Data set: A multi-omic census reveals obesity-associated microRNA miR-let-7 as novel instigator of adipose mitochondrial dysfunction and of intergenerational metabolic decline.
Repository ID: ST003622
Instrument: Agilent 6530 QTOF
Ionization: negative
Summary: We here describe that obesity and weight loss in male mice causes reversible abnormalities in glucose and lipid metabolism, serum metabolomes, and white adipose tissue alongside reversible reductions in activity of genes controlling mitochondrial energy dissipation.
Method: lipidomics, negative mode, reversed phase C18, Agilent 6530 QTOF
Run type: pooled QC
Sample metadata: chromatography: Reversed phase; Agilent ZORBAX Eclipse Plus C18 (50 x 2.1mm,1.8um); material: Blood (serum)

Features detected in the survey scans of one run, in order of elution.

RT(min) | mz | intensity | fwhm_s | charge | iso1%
4.13 | 1037.489 | 2.1e3 | 5 | 1 | 55
4.13 | 311.169 | 1.6e3 | 20 | - | -
4.13 | 894.584 | 1.4e3 | 7 | - | -
4.13 | 159.076 | 1.2e3 | 11 | - | -
4.13 | 325.182 | 1.2e3 | 18 | - | -
4.14 | 421.155 | 3.2e3 | 79 | - | -
4.14 | 397.329 | 2.3e3 | 34 | 1 | 31
4.14 | 1225.746 | 1.9e3 | 6 | 1 | 81
4.14 | 1119.494 | 1.9e3 | 5 | 1 | 61
4.14 | 1079.681 | 1.9e3 | 5 | 1 | 68
4.14 | 1185.531 | 1.7e3 | 6 | 1 | 53
4.14 | 963.522 | 1.5e3 | 4 | 1 | 61
4.15 | 918.611 | 2.7e3 | 5 | 1 | 58
4.15 | 337.227 | 2.0e3 | 11 | - | -
4.15 | 225.003 | 1.8e3 | 13 | - | -
4.15 | 423.147 | 1.8e3 | 17 | - | -
4.15 | 942.535 | 1.1e3 | 5 | - | -
4.16 | 422.134 | 2.4e3 | 3 | - | -
4.16 | 313.080 | 1.6e3 | 8 | - | -
4.16 | 1015.509 | 1.4e3 | 6 | 1 | 69
4.16 | 340.125 | 1.4e3 | 8 | - | -
4.16 | 319.230 | 1.1e3 | 13 | - | -
4.16 | 772.522 | 1.1e3 | 12 | - | -
4.16 | 603.678 | 1.1e3 | 4 | - | -
4.17 | 718.545 | 1.8e3 | 5 | - | -
4.18 | 684.482 | 1.9e3 | 5 | - | -
4.18 | 297.081 | 1.1e3 | 16 | - | -
4.19 | 373.010 | 1.5e3 | 6 | - | -
4.19 | 1005.580 | 1.4e3 | 7 | 1 | 71
4.19 | 209.005 | 1.2e3 | 7 | - | -
4.19 | 917.552 | 1.2e3 | 7 | - | -
4.19 | 685.516 | 1.1e3 | 2 | - | -
4.20 | 423.142 | 1.9e3 | 20 | - | -
4.20 | 819.520 | 1.7e3 | 4 | 1 | 60
4.20 | 160.973 | 1.3e3 | 30 | - | -
4.21 | 323.292 | 1.1e3 | 6 | - | -
4.21 | 320.999 | 1.1e3 | 4 | - | -
4.21 | 202.034 | 1.1e3 | 7 | - | -
4.22 | 462.368 | 2.1e3 | 7 | 1 | 31
4.23 | 1001.610 | 3.4e3 | 5 | 1 | 52
4.23 | 941.537 | 3.3e3 | 15 | 1 | 52
4.23 | 950.609 | 1.3e3 | 6 | 1 | 63
4.23 | 685.523 | 1.2e3 | 2 | - | -
4.24 | 461.361 | 2.4e3 | 8 | - | -
4.24 | 340.124 | 1.9e3 | 15 | - | -
4.24 | 819.523 | 1.2e3 | 7 | - | -
4.26 | 300.008 | 1.5e3 | 20 | - | -
4.26 | 335.217 | 1.2e3 | 32 | - | -
4.26 | 221.009 | 1.2e3 | 6 | - | -
4.26 | 219.005 | 1.2e3 | 16 | - | -
4.26 | 889.625 | 3.1e3 | 6 | 1 | 42
4.26 | 907.533 | 2.7e3 | 7 | 1 | 71
4.26 | 138.019 | 1.4e3 | 54 | - | -
4.26 | 475.208 | 1.4e3 | 56 | - | -
4.26 | 294.176 | 1.3e3 | 10 | - | -
4.26 | 1003.617 | 1.1e3 | 9 | 1 | 56
4.27 | 181.069 | 2.1e3 | 11 | - | -
4.27 | 337.231 | 1.9e3 | 3 | - | -
4.27 | 827.510 | 1.4e3 | 5 | 1 | 50
4.27 | 161.046 | 1.1e3 | 13 | - | -
4.27 | 1145.509 | 1.1e3 | 6 | - | -
4.28 | 1129.541 | 1.6e3 | 6 | 1 | 57
4.29 | 795.520 | 1.3e3 | 12 | - | -
4.30 | 862.547 | 1.7e3 | 9 | - | -
4.30 | 712.532 | 1.4e3 | 7 | 1 | 58
4.30 | 1048.554 | 1.3e3 | 5 | - | -
4.30 | 375.175 | 1.2e3 | 12 | - | -
4.31 | 253.032 | 1.2e3 | 6 | - | -
4.31 | 613.480 | 1.2e3 | 6 | - | -
4.31 | 225.004 | 2.3e3 | 24 | - | -
4.31 | 829.565 | 1.9e3 | 5 | 1 | 70
4.31 | 779.585 | 1.6e3 | 7 | - | -
4.32 | 401.132 | 1.8e3 | 33 | - | -
4.32 | 495.364 | 1.7e3 | 5 | 1 | 38
4.32 | 202.031 | 1.1e3 | 15 | - | -
4.32 | 490.277 | 1.1e3 | 12 | - | -
4.33 | 777.574 | 3.3e3 | 5 | 1 | 42
4.33 | 769.503 | 2.0e3 | 6 | 1 | 56
4.33 | 283.032 | 1.4e3 | 33 | - | -
4.33 | 269.086 | 1.4e3 | 12 | - | -
4.34 | 847.535 | 2.5e3 | 6 | 1 | 61
4.34 | 197.962 | 2.2e3 | 55 | - | -
4.34 | 253.029 | 1.2e3 | 3 | - | -
4.34 | 403.118 | 1.1e3 | 13 | - | -
4.35 | 628.496 | 2.8e3 | 7 | - | -
4.35 | 878.615 | 1.3e3 | 7 | 1 | 61
4.35 | 203.031 | 1.2e3 | 9 | - | -
4.35 | 499.170 | 2.9e3 | 53 | - | -
4.35 | 441.254 | 1.7e3 | 22 | - | -
4.36 | 101.001 | 2.1e3 | 39 | - | -
4.36 | 373.010 | 2.0e3 | 15 | - | -
4.36 | 313.078 | 1.1e3 | 5 | - | -
4.37 | 373.014 | 1.7e3 | 14 | - | -
4.37 | 629.496 | 1.6e3 | 8 | - | -
4.37 | 283.038 | 1.4e3 | 5 | - | -
4.37 | 876.597 | 1.1e3 | 5 | - | -
4.38 | 358.996 | 1.6e3 | 55 | - | -
4.38 | 146.972 | 1.1e3 | 19 | - | -
4.39 | 113.070 | 2.9e3 | 46 | - | -
4.39 | 917.538 | 1.8e3 | 6 | - | -
4.39 | 171.095 | 1.2e3 | 2 | - | -
4.40 | 233.029 | 1.8e3 | 19 | - | -
4.40 | 953.538 | 1.3e3 | 7 | - | -
4.40 | 300.006 | 1.2e3 | 4 | - | -
4.40 | 983.010 | 1.3e3 | 70 | - | -
4.41 | 703.003 | 1.4e3 | 50 | - | -
4.41 | 736.517 | 1.2e3 | 7 | 1 | 53
4.41 | 423.149 | 1.2e3 | 8 | - | -
4.41 | 441.249 | 1.1e3 | 3 | - | -
4.42 | 742.537 | 2.4e3 | 7 | 1 | 55
4.42 | 195.083 | 1.6e3 | 6 | - | -
4.43 | 771.520 | 2.5e3 | 4 | 1 | 49
4.43 | 785.577 | 1.4e3 | 8 | - | -
4.43 | 219.010 | 1.2e3 | 3 | - | -
4.43 | 159.076 | 1.2e3 | 10 | - | -
4.43 | 791.021 | 1.1e3 | 22 | - | -
4.44 | 721.500 | 2.4e3 | 5 | 1 | 46
4.44 | 761.562 | 1.1e3 | 8 | - | -
4.45 | 767.536 | 1.9e3 | 7 | - | -
4.45 | 620.999 | 1.5e3 | 23 | - | -
4.45 | 393.296 | 2.1e3 | 6 | 1 | 25
4.45 | 160.972 | 1.3e3 | 6 | - | -
4.46 | 822.593 | 3.2e3 | 6 | 1 | 58
4.46 | 276.990 | 2.4e3 | 2 | - | -
4.47 | 766.538 | 2.4e3 | 12 | - | -
4.47 | 892.548 | 1.3e3 | 4 | - | -
4.47 | 300.011 | 1.2e3 | 11 | - | -
4.48 | 306.028 | 2.1e3 | 4 | - | -
4.48 | 874.580 | 2.0e3 | 6 | 1 | 73
4.50 | 220.998 | 1.3e3 | 3 | - | -
4.51 | 913.581 | 2.6e3 | 6 | 1 | 61
4.51 | 712.918 | 1.8e3 | 4 | 2 | 69
4.51 | 696.537 | 1.3e3 | 3 | - | -
4.51 | 455.010 | 1.1e3 | 47 | - | -
4.52 | 867.185 | 1.7e3 | 4 | 1 | 85
4.52 | 241.057 | 1.6e3 | 3 | - | -
4.52 | 423.143 | 1.3e3 | 7 | - | -
4.52 | 203.027 | 1.3e3 | 4 | - | -
4.54 | 224.024 | 3.3e3 | 34 | - | -
4.54 | 870.550 | 1.9e3 | 6 | - | -
4.54 | 358.995 | 1.6e3 | 4 | - | -
4.54 | 869.554 | 1.3e3 | 7 | - | -
4.55 | 113.070 | 2.7e3 | 5 | - | -
4.55 | 276.991 | 2.3e3 | 9 | - | -
4.55 | 291.007 | 2.8e3 | 22 | - | -
4.55 | 165.039 | 1.9e3 | 6 | - | -
4.55 | 897.553 | 1.6e3 | 11 | 1 | 59
4.55 | 417.034 | 1.2e3 | 24 | - | -
4.56 | 422.136 | 2.1e3 | 28 | - | -
4.56 | 209.003 | 1.5e3 | 34 | - | -
4.56 | 756.560 | 1.4e3 | 9 | - | -
4.56 | 321.003 | 1.2e3 | 24 | - | -
4.57 | 1089.594 | 1.9e3 | 5 | - | -
4.57 | 419.312 | 1.9e3 | 5 | - | -
4.57 | 335.033 | 1.5e3 | 31 | - | -
4.58 | 1001.573 | 2.3e3 | 6 | 1 | 69
4.58 | 197.048 | 2.2e3 | 10 | - | -
4.58 | 181.068 | 2.0e3 | 7 | - | -
4.58 | 1083.574 | 1.7e3 | 6 | 1 | 64
4.58 | 821.575 | 1.2e3 | 3 | - | -
4.59 | 919.569 | 3.2e3 | 5 | - | -
4.59 | 89.023 | 3.1e3 | 32 | - | -
4.59 | 829.532 | 1.2e3 | 7 | - | -
4.59 | 696.540 | 1.1e3 | 5 | 1 | 63
4.59 | 737.535 | 3.4e3 | 5 | 1 | 54
4.59 | 400.144 | 3.3e3 | 41 | - | -
4.59 | 375.179 | 2.0e3 | 8 | - | -
4.59 | 340.123 | 1.9e3 | 12 | - | -
4.59 | 253.032 | 1.7e3 | 19 | - | -
4.59 | 285.179 | 1.7e3 | 39 | - | -
4.59 | 762.891 | 1.6e3 | 4 | - | -
4.59 | 283.029 | 1.6e3 | 10 | - | -
4.59 | 300.008 | 1.4e3 | 13 | - | -
4.59 | 482.150 | 1.3e3 | 22 | - | -
4.59 | 363.251 | 1.2e3 | 5 | - | -
4.59 | 1464.149 | 1.1e3 | 3 | 1 | 108
4.59 | 725.926 | 1.1e3 | 5 | - | -
4.60 | 475.210 | 1.6e3 | 16 | - | -
4.60 | 401.136 | 1.5e3 | 7 | - | -
4.61 | 860.594 | 2.0e3 | 6 | - | -
4.61 | 774.540 | 1.9e3 | 7 | 1 | 41
4.61 | 521.380 | 1.5e3 | 10 | - | -
4.61 | 203.028 | 1.3e3 | 7 | - | -
4.61 | 555.437 | 1.3e3 | 24 | 1 | 52
4.61 | 927.591 | 1.3e3 | 6 | - | -
4.61 | 297.082 | 1.2e3 | 5 | - | -
4.61 | 903.582 | 1.1e3 | 4 | - | -
4.62 | 225.002 | 2.6e3 | 4 | - | -
4.62 | 1330.066 | 1.5e3 | 4 | 1 | 99
4.62 | 411.346 | 1.5e3 | 12 | - | -
4.62 | 1025.553 | 1.4e3 | 6 | 1 | 77
4.63 | 744.560 | 3.3e3 | 4 | 1 | 42
4.63 | 799.541 | 1.3e3 | 7 | - | -
4.63 | 221.001 | 1.1e3 | 4 | - | -
4.64 | 684.539 | 2.7e3 | 4 | 1 | 42
4.64 | 777.577 | 1.2e3 | 3 | - | -
4.64 | 720.524 | 1.1e3 | 4 | 1 | 57
4.64 | 806.595 | 2.2e3 | 8 | - | -
4.64 | 1256.007 | 1.6e3 | 4 | 1 | 94
4.64 | 481.387 | 1.6e3 | 6 | - | -
4.64 | 197.052 | 1.5e3 | 8 | - | -
4.64 | 1588.116 | 1.2e3 | 4 | 1 | 99
4.65 | 454.117 | 2.4e3 | 16 | - | -
4.65 | 798.538 | 1.8e3 | 6 | - | -
4.65 | 991.552 | 1.1e3 | 8 | - | -
4.66 | 983.527 | 1.5e3 | 7 | 1 | 70
4.66 | 754.540 | 1.3e3 | 6 | - | -
4.66 | 455.108 | 1.2e3 | 7 | - | -
4.67 | 1021.526 | 2.0e3 | 7 | - | -
4.67 | 1213.557 | 1.5e3 | 9 | 1 | 68
4.67 | 876.555 | 1.2e3 | 5 | 1 | 51
4.68 | 1066.526 | 2.4e3 | 8 | - | -
4.68 | 779.560 | 1.8e3 | 6 | 1 | 51
4.69 | 970.556 | 2.5e3 | 6 | - | -
4.69 | 1148.528 | 1.5e3 | 10 | - | -
4.69 | 1131.558 | 3.4e3 | 9 | 1 | 66
4.69 | 1022.529 | 1.2e3 | 5 | - | -
4.70 | 943.524 | 1.7e3 | 3 | - | -
4.70 | 997.563 | 1.6e3 | 8 | 1 | 61
4.71 | 1147.526 | 2.7e3 | 9 | - | -
4.71 | 777.555 | 2.4e3 | 5 | 1 | 57
4.72 | 711.515 | 2.9e3 | 8 | 1 | 55
4.72 | 764.545 | 2.9e3 | 7 | 1 | 48
4.72 | 817.561 | 1.6e3 | 8 | 1 | 34
4.72 | 313.078 | 1.4e3 | 8 | - | -
4.72 | 367.355 | 1.3e3 | 11 | - | -
4.73 | 217.122 | 1.7e3 | 7 | - | -
4.73 | 709.513 | 1.3e3 | 12 | - | -
4.73 | 850.572 | 1.2e3 | 4 | - | -
4.73 | 288.017 | 1.2e3 | 3 | - | -
4.74 | 874.560 | 1.7e3 | 20 | 1 | 75
4.74 | 411.351 | 1.3e3 | 6 | - | -
4.74 | 740.529 | 1.2e3 | 10 | - | -
4.74 | 417.328 | 1.2e3 | 13 | - | -
4.74 | 805.584 | 2.5e3 | 6 | - | -
4.75 | 225.004 | 2.4e3 | 4 | - | -
4.75 | 241.216 | 2.1e3 | 9 | - | -
4.77 | 978.568 | 2.2e3 | 15 | 1 | 69
4.77 | 873.549 | 2.1e3 | 9 | - | -
4.77 | 415.304 | 1.5e3 | 24 | - | -
4.78 | 138.019 | 1.1e3 | 5 | - | -
4.78 | 843.572 | 1.1e3 | 2 | - | -
4.78 | 902.571 | 1.1e3 | 4 | - | -
4.79 | 659.510 | 3.0e3 | 8 | 1 | 41
4.79 | 278.186 | 1.9e3 | 8 | - | -
4.79 | 800.541 | 1.1e3 | 16 | - | -
4.79 | 359.185 | 3.0e3 | 8 | - | -
4.79 | 430.155 | 2.8e3 | 18 | - | -
4.79 | 209.003 | 2.3e3 | 13 | - | -
4.79 | 746.575 | 2.3e3 | 5 | - | -
4.79 | 113.988 | 2.3e3 | 10 | - | -
4.79 | 856.572 | 2.1e3 | 5 | - | -
4.79 | 762.567 | 1.9e3 | 3 | - | -
4.79 | 485.275 | 1.8e3 | 8 | - | -
4.79 | 297.149 | 1.7e3 | 4 | - | -
4.79 | 857.565 | 1.5e3 | 5 | - | -
4.79 | 898.568 | 1.5e3 | 21 | - | -
4.79 | 210.039 | 1.4e3 | 8 | - | -
4.79 | 769.547 | 1.3e3 | 5 | - | -
4.79 | 280.103 | 1.3e3 | 7 | - | -
4.79 | 321.003 | 1.3e3 | 21 | - | -
4.79 | 249.149 | 1.1e3 | 3 | - | -
4.80 | 387.218 | 2.8e3 | 7 | - | -
4.80 | 139.006 | 2.6e3 | 7 | - | -
4.80 | 499.170 | 2.5e3 | 14 | - | -
4.80 | 135.029 | 2.5e3 | 7 | - | -
4.80 | 297.082 | 2.4e3 | 7 | - | -
4.80 | 198.026 | 2.2e3 | 6 | - | -
4.80 | 817.558 | 1.7e3 | 12 | - | -
4.80 | 446.371 | 1.7e3 | 10 | - | -
4.80 | 655.524 | 1.7e3 | 9 | - | -
4.80 | 215.036 | 1.7e3 | 4 | - | -
4.80 | 792.537 | 1.5e3 | 6 | 1 | 67
4.80 | 545.401 | 1.5e3 | 7 | - | -
4.80 | 146.978 | 1.4e3 | 6 | - | -
4.80 | 296.098 | 1.3e3 | 5 | - | -
4.80 | 481.167 | 1.2e3 | 4 | - | -
4.80 | 747.562 | 1.2e3 | 4 | - | -
4.80 | 574.444 | 1.1e3 | 6 | - | -
4.80 | 470.027 | 1.1e3 | 4 | - | -
4.81 | 373.011 | 3.3e3 | 8 | - | -
4.81 | 174.001 | 3.3e3 | 10 | - | -
4.81 | 325.182 | 3.1e3 | 6 | - | -
4.81 | 276.991 | 3.1e3 | 9 | - | -
4.81 | 225.007 | 2.7e3 | 4 | - | -
4.81 | 551.030 | 2.7e3 | 8 | - | -
4.81 | 347.148 | 2.4e3 | 7 | - | -
4.81 | 381.229 | 2.3e3 | 8 | - | -
4.81 | 128.033 | 2.2e3 | 6 | - | -
4.81 | 365.262 | 2.2e3 | 10 | - | -
4.81 | 627.016 | 2.2e3 | 8 | - | -
4.81 | 483.137 | 2.1e3 | 4 | - | -
4.81 | 335.218 | 2.1e3 | 38 | - | -
4.81 | 376.173 | 1.9e3 | 6 | - | -
4.81 | 884.564 | 1.8e3 | 5 | - | -
4.81 | 382.134 | 1.8e3 | 7 | - | -
4.81 | 791.531 | 1.7e3 | 8 | - | -
4.81 | 485.281 | 1.6e3 | 5 | - | -
4.81 | 403.123 | 1.6e3 | 3 | - | -
4.81 | 242.066 | 1.6e3 | 7 | - | -
4.81 | 359.001 | 1.5e3 | 11 | - | -
4.81 | 493.374 | 1.5e3 | 4 | - | -
4.81 | 533.379 | 1.5e3 | 3 | - | -
4.81 | 160.974 | 1.5e3 | 7 | - | -
4.81 | 283.110 | 1.4e3 | 3 | - | -
4.81 | 180.972 | 1.4e3 | 8 | - | -
4.81 | 1478.873 | 1.3e3 | 4 | 1 | 86
4.81 | 280.981 | 1.3e3 | 5 | - | -
4.81 | 490.280 | 1.2e3 | 12 | - | -
4.81 | 363.144 | 1.2e3 | 4 | - | -
4.81 | 137.031 | 1.2e3 | 5 | - | -
4.81 | 500.373 | 1.1e3 | 5 | - | -
4.82 | 449.150 | 3.1e3 | 7 | - | -
4.82 | 501.376 | 3.1e3 | 6 | - | -
4.82 | 363.248 | 2.7e3 | 11 | - | -
4.82 | 373.201 | 2.7e3 | 7 | - | -
4.82 | 161.045 | 2.6e3 | 7 | - | -
4.82 | 855.537 | 2.4e3 | 4 | - | -
4.82 | 160.060 | 2.4e3 | 8 | - | -
4.82 | 441.251 | 2.3e3 | 8 | - | -
4.82 | 186.037 | 2.1e3 | 6 | - | -
4.82 | 339.196 | 2.1e3 | 5 | - | -
4.82 | 447.034 | 2.0e3 | 5 | - | -
4.82 | 130.943 | 1.9e3 | 9 | - | -
4.82 | 539.371 | 1.9e3 | 6 | - | -
4.82 | 620.999 | 1.9e3 | 8 | - | -
4.82 | 502.378 | 1.9e3 | 6 | - | -
4.82 | 101.933 | 1.8e3 | 9 | - | -
4.82 | 377.097 | 1.8e3 | 6 | - | -
4.82 | 212.092 | 1.7e3 | 5 | - | -
4.82 | 820.550 | 1.6e3 | 6 | - | -
4.82 | 115.035 | 1.5e3 | 11 | - | -
4.82 | 776.556 | 1.5e3 | 5 | - | -
4.82 | 221.074 | 1.4e3 | 7 | - | -
4.82 | 391.179 | 1.4e3 | 5 | - | -
4.82 | 583.382 | 1.4e3 | 6 | - | -
4.82 | 529.461 | 1.4e3 | 7 | - | -
4.82 | 844.556 | 1.2e3 | 8 | - | -
4.82 | 417.034 | 1.2e3 | 10 | - | -
4.82 | 869.584 | 1.2e3 | 8 | - | -
4.82 | 173.078 | 1.2e3 | 7 | - | -
4.82 | 789.572 | 1.2e3 | 4 | - | -
4.82 | 703.002 | 1.2e3 | 8 | - | -
4.82 | 633.032 | 1.1e3 | 8 | - | -
4.82 | 441.008 | 1.1e3 | 5 | - | -
4.82 | 464.138 | 1.1e3 | 7 | - | -
4.82 | 386.133 | 1.1e3 | 4 | - | -
4.82 | 409.307 | 1.1e3 | 8 | - | -
4.83 | 482.149 | 3.3e3 | 6 | - | -
4.83 | 150.998 | 3.1e3 | 10 | - | -
4.83 | 503.372 | 2.8e3 | 7 | 1 | 37
4.83 | 456.994 | 2.7e3 | 9 | - | -
4.83 | 538.998 | 2.7e3 | 7 | - | -
4.83 | 118.969 | 2.2e3 | 6 | - | -
4.83 | 176.055 | 2.1e3 | 7 | - | -
4.83 | 269.088 | 2.1e3 | 19 | - | -
4.83 | 856.554 | 2.0e3 | 3 | - | -
4.83 | 764.559 | 1.9e3 | 3 | - | -
4.83 | 202.034 | 1.9e3 | 5 | - | -
4.83 | 365.033 | 1.9e3 | 9 | - | -
4.83 | 202.071 | 1.6e3 | 7 | - | -
4.83 | 321.210 | 1.5e3 | 3 | - | -
4.83 | 169.013 | 1.5e3 | 8 | - | -
4.83 | 821.540 | 1.4e3 | 5 | 1 | 65
4.83 | 361.129 | 1.4e3 | 7 | - | -
4.83 | 875.567 | 1.4e3 | 12 | 1 | 67
4.83 | 292.030 | 1.4e3 | 9 | - | -
4.83 | 545.413 | 1.4e3 | 6 | - | -
4.83 | 435.178 | 1.3e3 | 2 | - | -
4.83 | 425.255 | 1.3e3 | 7 | - | -
4.83 | 455.011 | 1.2e3 | 8 | - | -
4.83 | 169.059 | 1.1e3 | 7 | - | -
4.83 | 186.111 | 1.1e3 | 25 | - | -
4.83 | 100.040 | 1.1e3 | 4 | - | -
4.83 | 249.150 | 1.1e3 | 2 | - | -
4.83 | 403.002 | 1.1e3 | 15 | - | -
4.84 | 763.588 | 3.4e3 | 4 | - | -
4.84 | 557.455 | 3.0e3 | 22 | - | -
4.84 | 363.321 | 1.7e3 | 7 | - | -
4.84 | 821.549 | 1.6e3 | 7 | 1 | 59
4.84 | 221.005 | 1.4e3 | 17 | - | -
4.84 | 219.005 | 1.3e3 | 7 | - | -
4.84 | 187.020 | 1.3e3 | 10 | - | -
4.84 | 770.546 | 1.3e3 | 8 | - | -
4.84 | 156.028 | 1.2e3 | 12 | - | -
4.84 | 165.039 | 1.1e3 | 10 | - | -
4.84 | 421.156 | 3.3e3 | 9 | - | -
4.84 | 325.309 | 2.4e3 | 14 | - | -
4.84 | 105.017 | 1.8e3 | 8 | - | -
4.84 | 220.082 | 1.6e3 | 9 | - | -
4.84 | 713.514 | 1.3e3 | 3 | - | -
4.84 | 589.371 | 1.3e3 | 8 | - | -
4.84 | 104.034 | 1.3e3 | 6 | - | -
4.84 | 1440.856 | 1.2e3 | 5 | 1 | 92
4.84 | 1051.577 | 1.2e3 | 7 | - | -
4.85 | 712.497 | 2.4e3 | 4 | - | -
4.85 | 795.532 | 1.8e3 | 4 | - | -
4.86 | 466.310 | 1.8e3 | 36 | - | -
4.86 | 558.457 | 1.7e3 | 21 | - | -
4.86 | 253.140 | 1.4e3 | 23 | - | -
